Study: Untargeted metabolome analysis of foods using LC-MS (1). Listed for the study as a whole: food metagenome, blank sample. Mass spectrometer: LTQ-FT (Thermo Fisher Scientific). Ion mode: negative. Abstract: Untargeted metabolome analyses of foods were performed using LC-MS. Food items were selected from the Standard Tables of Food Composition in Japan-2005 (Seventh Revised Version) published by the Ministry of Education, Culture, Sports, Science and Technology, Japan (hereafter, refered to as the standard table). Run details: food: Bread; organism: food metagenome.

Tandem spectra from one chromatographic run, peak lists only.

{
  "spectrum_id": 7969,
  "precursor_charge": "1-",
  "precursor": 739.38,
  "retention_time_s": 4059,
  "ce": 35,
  "data": [[223.24,2],[278.94,2],[297.43,2],[382.27,1],[387.29,4],[397.29,8],[415.27,4],[573.13,2],[593.20,2],[604.02,1],[630.96,2],[661.95,2],[679.18,3],[687.51,46],[688.64,94],[689.60,28],[693.16,100],[694.86,2],[703.26,1],[721.34,2]]
}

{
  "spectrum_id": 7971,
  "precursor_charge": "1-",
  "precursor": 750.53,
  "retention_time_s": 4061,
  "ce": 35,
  "data": [[227.27,1],[255.23,1],[689.73,42],[690.53,100]]
}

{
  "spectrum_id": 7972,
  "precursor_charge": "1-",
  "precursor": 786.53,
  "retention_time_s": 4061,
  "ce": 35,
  "data": [[279.34,2],[281.33,3],[283.32,5],[415.26,4],[417.26,7],[419.33,15],[435.34,1],[437.21,3],[699.42,100]]
}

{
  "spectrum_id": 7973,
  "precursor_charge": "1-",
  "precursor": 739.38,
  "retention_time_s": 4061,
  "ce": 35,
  "data": [[397.13,12],[495.50,1],[520.35,2],[611.61,1],[661.16,2],[671.97,2],[675.58,1],[681.49,2],[687.69,47],[688.67,66],[689.71,9],[693.17,100],[693.84,1],[695.78,3],[721.84,3]]
}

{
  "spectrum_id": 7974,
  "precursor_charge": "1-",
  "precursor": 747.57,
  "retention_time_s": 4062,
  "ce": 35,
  "data": [[518.88,2],[687.62,4],[688.90,37],[689.67,100]]
}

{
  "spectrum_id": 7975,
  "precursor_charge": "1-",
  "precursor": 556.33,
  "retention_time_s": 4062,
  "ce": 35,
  "data": [[496.33,100],[520.03,2]]
}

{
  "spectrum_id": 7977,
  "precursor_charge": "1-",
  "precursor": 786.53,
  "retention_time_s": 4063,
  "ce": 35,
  "data": [[279.35,3],[281.36,3],[283.34,6],[415.31,4],[417.39,6],[419.32,13],[435.39,2],[437.28,4],[699.44,100]]
}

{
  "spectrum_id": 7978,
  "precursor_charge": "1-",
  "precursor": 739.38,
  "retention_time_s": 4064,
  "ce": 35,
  "data": [[295.06,10],[343.35,1],[397.34,6],[415.32,2],[568.23,1],[582.33,3],[592.04,2],[634.32,1],[639.87,1],[661.78,7],[672.99,2],[682.99,2],[687.77,47],[688.76,92],[689.70,25],[692.68,11],[693.34,100],[713.85,2],[717.84,2],[720.92,1],[721.77,3]]
}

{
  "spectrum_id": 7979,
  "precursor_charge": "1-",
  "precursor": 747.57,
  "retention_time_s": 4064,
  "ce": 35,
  "data": [[659.84,2],[662.63,2],[687.81,5],[688.80,29],[689.72,100]]
}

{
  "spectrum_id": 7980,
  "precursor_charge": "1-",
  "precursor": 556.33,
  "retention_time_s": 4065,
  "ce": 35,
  "data": [[496.34,100],[518.04,1],[519.92,1],[538.02,2]]
}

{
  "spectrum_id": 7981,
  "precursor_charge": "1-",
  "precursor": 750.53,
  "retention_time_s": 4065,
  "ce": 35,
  "data": [[256.14,2],[327.20,2],[412.31,1],[625.02,1],[690.57,9],[691.62,38],[692.57,100]]
}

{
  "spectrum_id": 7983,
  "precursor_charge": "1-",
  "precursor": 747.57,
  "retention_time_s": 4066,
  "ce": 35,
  "data": [[661.48,1],[687.70,12],[688.64,100]]
}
